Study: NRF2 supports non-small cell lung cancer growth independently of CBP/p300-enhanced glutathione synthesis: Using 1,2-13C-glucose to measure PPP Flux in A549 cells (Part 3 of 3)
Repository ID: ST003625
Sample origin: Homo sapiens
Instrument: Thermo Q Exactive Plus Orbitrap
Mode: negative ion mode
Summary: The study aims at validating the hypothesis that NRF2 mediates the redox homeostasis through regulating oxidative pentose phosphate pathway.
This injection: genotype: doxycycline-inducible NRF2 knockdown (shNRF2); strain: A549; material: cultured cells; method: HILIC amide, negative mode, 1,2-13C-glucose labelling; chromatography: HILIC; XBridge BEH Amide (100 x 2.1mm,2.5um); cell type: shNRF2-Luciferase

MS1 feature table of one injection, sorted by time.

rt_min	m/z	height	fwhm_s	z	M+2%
2.39	134.864	4.9e6	58	-	-
2.39	252.942	2.7e6	37	-	-
2.39	257.939	1.9e6	58	-	-
2.39	96.921	1.6e6	26	-	-
2.39	276.978	1.5e6	21	-	-
2.39	278.938	7.9e5	20	-	-
2.39	278.975	6.5e5	19	-	-
2.40	249.977	1.5e6	128	-	-
2.40	281.055	9.4e5	7	-	-
2.40	357.835	6.9e5	39	-	-
2.40	259.936	6.1e5	55	-	-
2.40	114.935	4.2e5	3	-	-
2.41	208.934	1.3e6	53	-	-
2.41	275.982	4.1e5	22	-	-
2.41	188.035	8.7e5	19	-	-
2.41	253.942	5.7e5	24	-	-
2.42	254.939	1.1e6	37	-	-
2.42	199.953	7.1e5	42	-	-
2.42	210.931	5.7e5	52	-	-
2.43	162.041	5.6e5	7	-	-
2.43	248.986	4.7e5	12	-	-
2.44	134.046	1.3e6	2	-	-
2.45	251.945	7.2e5	39	-	-
2.45	135.970	6.9e5	29	-	-
2.45	173.045	7.9e5	15	-	-
2.45	194.040	4.9e5	21	-	-
2.47	134.046	1.2e6	11	-	-
2.47	355.838	5.8e5	45	-	-
2.49	247.050	4.3e5	10	-	-
2.49	210.071	3.9e5	6	-	-
2.49	302.928	4.9e5	19	-	-
2.50	197.957	1.7e6	44	-	-
2.50	122.975	6.6e5	10	-	-
2.50	112.014	5.1e5	12	-	-
2.50	208.074	1.1e6	7	-	-
2.50	194.049	6.1e5	12	-	-
2.50	60.016	5.3e6	1	-	-
2.52	61.017	2.3e6	2	-	-
2.52	137.986	5.7e5	20	-	-
2.52	330.919	1.6e6	42	-	-
